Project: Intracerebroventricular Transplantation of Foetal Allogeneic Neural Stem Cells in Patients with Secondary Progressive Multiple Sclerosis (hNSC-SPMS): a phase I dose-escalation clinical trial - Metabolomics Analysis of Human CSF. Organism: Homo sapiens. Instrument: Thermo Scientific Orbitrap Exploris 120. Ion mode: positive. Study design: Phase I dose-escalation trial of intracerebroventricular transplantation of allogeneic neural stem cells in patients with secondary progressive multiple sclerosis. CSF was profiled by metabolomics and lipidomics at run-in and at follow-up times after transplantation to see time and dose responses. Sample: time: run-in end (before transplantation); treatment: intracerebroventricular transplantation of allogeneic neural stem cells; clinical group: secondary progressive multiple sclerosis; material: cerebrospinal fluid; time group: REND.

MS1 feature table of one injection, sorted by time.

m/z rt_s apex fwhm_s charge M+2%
762.1809 163 9.6e4 4 1 60
747.1521 163 4.6e4 4 - -
597.2013 163 4.3e4 2 - -
763.0840 163 4.7e5 1 1 -
403.1275 163 2.2e5 1 - -
912.1976 163 1.6e5 4 - -
655.1041 163 1.2e5 1 1 40
690.1410 163 1.0e5 1 1 62
420.1541 163 1.0e5 1 - -
766.0820 163 8.8e4 1 - -
659.4238 163 5.0e4 5 - -
696.0964 163 4.8e4 3 - -
699.2748 163 4.7e4 2 - -
913.1982 164 1.6e5 3 1 41
372.2873 164 1.3e5 2 1 -
350.3054 164 6.4e4 1 - -
263.2370 164 3.4e5 1 1 -
380.3371 164 1.3e5 1 - -
429.2612 164 8.7e4 1 - -
245.2265 164 7.2e4 1 - -
500.2750 164 5.9e4 6 - -
311.2557 164 5.8e4 5 - -
920.1515 164 9.4e4 5 1 -
333.2764 164 6.9e4 1 - -
478.2930 164 5.2e4 5 - -
691.1108 164 4.6e4 5 - -
247.1666 164 3.2e5 12 - -
917.1531 164 2.6e5 5 1 -
397.2925 164 1.4e5 1 - -
319.2844 164 9.0e4 1 - -
666.9294 164 4.8e4 4 - -
110.0715 164 4.5e4 2 - -
650.4119 164 4.2e4 5 3 -
675.0923 164 4.1e4 3 - -
495.2907 165 1.5e5 1 - -
621.0779 165 1.4e5 2 1 34
387.3105 165 1.1e5 2 - -
699.2539 165 5.0e4 1 - -
650.1278 165 4.5e4 2 - -
666.7621 165 4.4e4 4 2 -
124.0871 165 2.6e5 1 - -
87.0918 165 1.2e5 1 - -
422.3477 165 4.6e4 1 - -
705.9535 165 4.3e4 3 - -
326.3053 165 9.5e4 1 - -
507.0947 165 6.6e4 4 - -
725.1428 165 4.4e4 3 1 -
636.2355 165 4.3e4 3 - -
728.2741 165 4.2e4 2 - -
348.2873 166 4.4e5 2 1 -
783.1872 166 7.3e4 6 - -
444.3063 166 5.6e4 1 - -
659.5915 166 5.3e4 3 - -
399.3946 166 4.6e4 1 - -
667.5875 166 4.6e4 4 - -
308.2949 166 4.5e4 1 - -
304.2999 166 4.5e4 11 - -
297.2401 166 7.7e5 2 1 -
658.5105 166 5.5e4 2 1 -
684.4309 166 5.2e4 3 - -
649.9183 166 4.5e4 4 - -
674.2673 166 4.5e4 4 - -
674.4335 166 4.4e4 2 - -
681.6447 166 4.4e4 4 - -
124.0871 166 2.5e5 1 - -
785.1469 166 1.9e5 2 1 47
663.4662 166 1.0e5 3 1 -
691.4444 166 5.4e4 3 - -
649.1456 166 4.2e4 1 - -
691.9362 166 5.1e4 2 - -
705.2964 166 5.0e4 3 - -
690.4506 166 4.7e4 5 - -
380.2771 166 4.1e4 2 - -
427.2456 167 1.8e5 1 1 -
614.4842 167 1.5e5 2 1 -
620.4431 167 9.7e4 3 - -
515.3557 167 8.6e4 1 - -
873.1603 167 5.9e4 2 1 99
653.4175 167 5.0e4 5 - -
635.9006 167 4.7e4 4 - -
471.3294 167 1.3e5 1 - -
447.1847 167 9.9e4 1 - -
852.2308 167 2.4e5 2 1 55
570.4578 167 2.2e5 1 1 -
840.1580 167 1.2e5 2 1 54
629.0984 167 1.2e5 1 - -
565.0823 167 9.9e4 1 1 -
561.1111 167 7.4e4 1 - -
228.2321 167 6.1e4 1 - -
799.1624 167 4.2e4 3 - -
800.1628 167 4.0e4 3 1 -
540.1243 168 3.7e5 1 1 22
845.1134 168 3.2e5 2 1 54
523.0976 168 2.7e5 1 1 24
469.3137 168 2.6e5 1 1 -
583.0928 168 6.2e4 1 - -
613.0673 168 1.3e5 1 1 23
697.0758 168 7.1e4 2 - -
105.0425 168 6.4e4 15 - -
788.6169 168 5.5e4 13 - -
352.8976 168 2.9e5 1 - -
619.4396 168 2.6e5 3 - -
182.9851 168 2.0e5 2 - -
488.8727 168 1.8e5 8 - -
556.8603 168 1.4e5 6 - -
578.2658 168 1.2e5 1 - -
442.2904 168 1.0e5 2 - -
422.8821 168 9.6e4 2 - -
676.8647 168 9.1e4 12 - -
535.1705 168 9.0e4 1 - -
810.5990 168 8.9e4 3 1 -
354.8946 168 8.8e4 2 - -
414.1071 168 8.6e4 1 - -
284.9102 168 8.2e4 2 - -
490.8692 168 7.8e4 3 - -
338.9652 168 7.8e4 2 - -
383.2769 168 7.3e4 1 - -
503.1620 168 7.2e4 1 - -
635.8798 168 6.2e4 2 - -
879.1684 168 5.6e4 2 1 63
493.2024 168 5.3e4 2 - -
383.2041 168 5.2e4 15 - -
267.9780 168 5.2e4 1 - -
446.8876 168 5.0e4 2 - -
132.0033 168 4.9e4 2 - -
504.1575 168 4.7e4 1 - -
835.6665 168 4.5e4 3 1 -
326.8769 168 4.4e4 2 - -
833.6515 168 4.4e4 3 1 -
782.5678 168 4.4e4 5 - -
326.9667 168 4.3e4 2 - -
268.9622 168 4.0e4 1 - -
114.0735 168 6.3e5 2 1 -
429.0888 168 5.6e5 2 1 17
401.0755 168 5.4e5 2 1 19
575.4134 168 5.0e5 3 1 7
135.0030 168 5.0e5 2 - -
391.0912 168 4.7e5 2 1 20
270.9777 168 4.5e5 1 - -
415.0369 168 4.5e5 2 1 21
540.8897 168 4.0e5 11 - -
473.1152 168 3.3e5 2 1 26
420.8851 168 2.9e5 2 - -
218.9197 168 2.8e5 1 - -
467.1246 168 2.7e5 2 1 -
447.0998 168 2.3e5 2 1 16
553.1005 168 2.1e5 2 1 20
80.9479 168 1.7e5 2 - -
73.0466 168 1.6e5 2 - -
474.9400 168 1.5e5 1 - -
242.9255 168 1.4e5 2 - -
406.9526 168 1.3e5 1 - -
359.0285 168 1.1e5 2 - -
382.0446 168 9.0e4 1 - -
542.9276 168 8.0e4 1 - -
692.8351 168 7.1e4 7 - -
171.9430 168 6.6e4 1 - -
141.9586 168 6.2e4 2 - -
243.9417 168 5.9e4 2 - -
82.9450 168 5.8e4 1 - -
107.9670 168 5.6e4 2 - -
373.0806 168 5.5e4 2 - -
162.9070 168 5.4e4 2 - -
256.9621 168 5.2e4 2 - -
610.9157 168 5.2e4 2 - -
132.9873 169 5.7e4 1 - -
101.1075 169 5.1e4 2 - -
136.0482 169 5.1e4 3 - -
120.9873 169 4.7e4 2 - -
426.2181 169 3.1e5 22 1 -
87.0918 169 2.6e5 1 - -
763.0838 169 1.6e5 1 1 45
717.0789 169 7.6e4 1 - -
667.1771 169 7.4e4 3 1 -
533.3932 169 5.8e4 3 - -
116.1436 169 5.3e4 13 - -
67.0416 169 4.8e4 3 - -
124.0871 169 6.5e5 1 - -
482.4054 169 3.1e5 3 1 -
711.1284 169 1.1e5 2 1 34
125.0711 169 8.2e4 2 - -
570.4578 169 7.4e4 2 - -
380.2773 169 6.3e4 1 - -
82.0527 169 4.7e4 3 - -
702.2140 170 4.9e5 2 1 44
635.1301 170 2.0e5 3 - -
526.4316 170 1.9e5 2 1 -
505.0869 170 9.1e4 2 1 41
439.3826 170 6.6e4 3 - -
695.0968 170 5.3e4 2 - -
225.0430 170 4.6e4 1 - -
920.1518 170 4.5e4 2 - -
787.1449 170 1.5e5 2 - -
451.3396 170 1.1e5 1 - -
353.2662 170 2.2e5 2 1 -
234.1319 170 1.8e5 2 2 -
713.1074 170 8.3e4 2 1 45
427.2457 170 7.6e4 2 - -
683.5436 170 6.7e4 1 - -
254.6453 170 5.3e4 2 - -
804.8448 170 4.0e4 2 - -
425.2875 170 4.8e5 1 1 -
140.0683 170 3.9e5 3 - -
239.2369 170 1.8e5 1 1 -
841.0613 170 9.2e4 1 1 -
437.1935 170 8.3e4 2 1 -
358.2438 170 8.0e4 1 2 -
188.0004 170 5.0e4 1 - -
174.0292 170 4.9e4 2 - -
785.1467 171 2.6e5 2 1 -
113.0711 171 2.2e5 1 - -
124.0870 171 2.2e5 1 - -
768.1184 171 9.1e4 2 1 57
788.1447 171 5.7e4 2 - -
575.1267 171 3.9e4 1 - -
727.1226 171 9.7e4 2 - -
412.2953 171 9.6e4 1 - -
350.3265 171 9.0e4 2 - -
637.1271 171 6.3e4 3 - -
438.3791 171 2.8e5 3 - -
721.1856 171 2.7e5 2 - -
247.1666 171 2.5e5 1 - -
311.2557 171 1.3e5 1 - -
723.1828 171 1.1e5 2 - -
651.1255 171 9.4e4 1 - -
103.9555 171 7.1e4 1 - -
719.2280 171 5.0e4 1 - -
394.3528 171 3.0e5 2 - -
716.2296 171 2.3e5 1 - -
608.8772 172 4.0e5 16 - -
308.0259 172 3.9e5 2 - -
472.9021 172 3.3e5 19 - -
298.0820 172 4.9e5 2 - -
546.1051 172 4.9e5 2 - -
541.1433 172 4.1e5 2 - -
299.0796 172 3.4e5 2 - -
429.0888 172 2.2e5 2 - -
282.0514 172 2.0e5 2 - -
139.9078 172 1.5e5 2 - -
177.0397 173 6.4e5 2 - -
225.0608 173 5.8e5 2 - -
315.0931 173 4.7e5 2 - -
695.1063 173 4.2e5 2 - -
838.8387 173 3.2e5 4 - -
168.0550 173 2.7e5 2 - -
568.1916 173 2.7e5 2 - -
147.0644 173 2.4e5 2 - -
150.0444 173 2.3e5 2 - -
224.0634 173 7.5e5 2 - -
545.1086 173 6.7e5 1 - -
322.0779 173 5.3e5 2 - -
617.0912 173 4.6e5 2 - -
543.1023 173 4.3e5 2 - -
224.0671 173 6.2e5 2 - -
73.0465 173 5.8e5 2 - -
744.8529 173 2.3e5 2 - -
341.0545 173 2.2e5 2 - -
281.0464 173 1.9e5 2 - -
174.1277 173 1.8e5 3 - -
770.8512 173 3.2e5 5 - -
80.0369 173 1.8e5 4 - -
130.1590 173 1.7e5 3 - -
80.0496 174 5.7e5 1 - -
118.0864 174 3.1e5 1 - -
540.1247 174 2.5e5 1 - -
487.3606 174 1.3e5 1 - -
709.1489 174 7.2e5 1 1 34
451.3397 174 6.1e5 1 - -
721.1854 174 4.3e5 1 - -
708.1704 174 3.2e5 1 1 -
352.3213 174 2.9e5 1 - -
224.0637 174 2.5e5 1 - -
716.2297 174 2.2e5 1 - -
723.1829 174 2.1e5 1 - -
717.2308 174 1.8e5 1 - -
712.1280 174 1.7e5 1 - -
905.0799 174 1.3e5 1 - -
556.8603 174 1.2e5 9 - -
121.9663 174 1.0e5 1 - -
499.9052 174 9.3e4 1 - -
140.0683 174 2.9e5 4 - -
411.0939 174 2.1e5 1 - -
420.8851 174 1.7e5 9 - -
702.2143 174 1.5e5 1 - -
635.1469 174 7.4e4 1 - -
218.9197 174 1.1e5 9 - -
67.0415 174 7.0e4 1 - -
422.8821 174 5.9e4 9 - -
83.0605 175 1.9e5 1 - -
82.0526 175 5.6e4 1 - -
523.3829 175 5.0e4 2 1 -
683.5437 175 3.6e5 2 1 10
421.2538 175 3.3e5 2 1 -
239.2370 175 2.5e5 2 1 -
163.0978 175 9.5e4 2 - -
179.0927 175 5.1e4 2 - -
489.2412 175 4.0e4 1 - -
906.8265 176 1.0e5 9 1 -
770.4375 176 7.1e4 2 1 19
188.0004 176 5.3e4 3 - -
760.8223 176 5.2e4 3 - -
804.8450 176 4.6e4 2 - -
703.8671 176 4.2e4 8 1 -
113.0711 176 4.2e5 1 - -
358.2439 176 2.0e5 3 2 -
234.1319 176 1.7e5 3 2 -
254.6452 176 5.3e4 2 - -
124.0871 176 3.6e5 1 - -
83.0605 176 3.6e5 2 - -
845.1134 176 6.1e5 2 1 54
727.1225 176 2.4e5 1 1 29
447.0996 176 9.3e4 2 1 -
651.1249 176 4.4e4 2 - -
785.1467 177 5.0e5 1 1 52
563.1252 177 3.4e5 5 1 -
669.1561 177 2.8e5 1 1 35
355.2820 177 2.7e5 2 1 -
635.1299 177 2.3e5 1 1 41
539.1460 177 1.5e5 2 - -
721.1853 177 1.5e5 3 1 43
857.1852 177 9.4e4 3 - -
429.0886 177 8.1e4 2 - -
780.1914 177 6.7e4 1 - -
859.1858 177 4.0e4 5 1 -
355.0699 177 2.8e5 2 1 18
732.2248 177 1.6e5 2 1 38
480.1573 177 1.5e5 11 1 -
121.9663 177 1.3e5 9 - -
731.1310 177 1.3e5 1 - -
716.2296 177 1.3e5 2 1 39
732.1319 177 1.0e5 1 - -
123.9645 177 9.6e4 8 - -
248.0589 177 8.3e4 2 - -
630.1750 177 4.5e4 1 - -
582.2076 177 2.2e5 3 1 27
145.9855 177 1.7e5 7 - -
703.2144 177 1.2e5 10 - -
147.9837 177 8.2e4 10 - -
581.1136 177 5.6e4 2 - -
691.4457 177 4.9e4 3 - -
603.1032 177 4.8e4 2 1 -
124.0870 177 3.0e5 1 - -
917.1532 177 2.1e5 3 1 76
87.0918 177 1.1e5 1 - -
598.1481 177 8.5e4 2 1 24
165.1135 177 4.4e4 9 - -
294.9389 178 6.4e5 10 - -
540.8897 178 3.0e5 7 1 -
912.1977 178 1.1e5 5 1 72
858.1858 178 5.2e4 4 - -
304.8943 178 4.9e4 8 - -
116.1435 178 4.0e4 9 - -
247.1666 178 2.6e5 19 - -
472.9021 178 2.3e5 7 - -
354.3367 178 2.2e5 3 1 -
840.1577 178 1.1e5 2 1 65
627.1194 178 7.3e4 5 - -
217.1046 178 6.5e4 22 - -
633.4554 178 5.4e4 2 - -
707.1697 178 4.9e5 7 1 37
378.3342 178 1.0e5 2 1 -
744.8524 178 8.8e4 7 - -
432.9180 178 4.4e4 8 - -
487.1091 178 3.5e5 13 - -
676.8649 178 8.5e4 7 - -
677.4294 178 4.8e4 2 - -
597.1165 178 4.8e4 1 - -
619.0986 179 4.6e5 2 1 31
614.1429 179 2.0e5 2 1 34
575.1057 179 1.7e5 5 1 36
584.4739 179 5.6e4 2 1 -
781.1884 179 2.1e5 5 1 48
776.2327 179 6.3e4 5 - -
777.2331 179 5.7e4 3 - -
589.4291 179 9.1e4 4 1 -
687.1664 179 8.0e4 2 1 44
335.2558 180 1.2e5 1 - -
171.1492 180 5.0e4 19 - -
141.1023 180 5.0e4 5 - -
676.4358 180 4.3e4 6 - -
284.9102 180 4.0e4 8 - -
429.0888 180 2.0e5 2 1 21
545.4028 180 2.0e5 4 1 -
447.0995 180 1.4e5 2 1 -
540.4475 180 1.1e5 4 1 -
635.1485 180 9.3e4 6 - -
110.5219 180 4.5e4 10 - -
242.9255 180 4.3e4 7 - -
685.4360 180 4.1e4 3 - -
725.1227 180 2.4e5 2 1 46
794.2069 180 1.2e5 3 1 51
357.0493 180 4.2e4 1 - -
645.7420 180 4.0e4 4 - -
799.1623 180 3.7e5 3 1 53
731.1307 180 1.1e5 2 1 44
103.9555 180 8.1e4 11 - -
638.4023 180 4.9e4 1 - -
677.5969 180 4.6e4 2 - -
110.0202 181 5.1e5 20 - -
501.3764 181 3.9e5 2 1 -
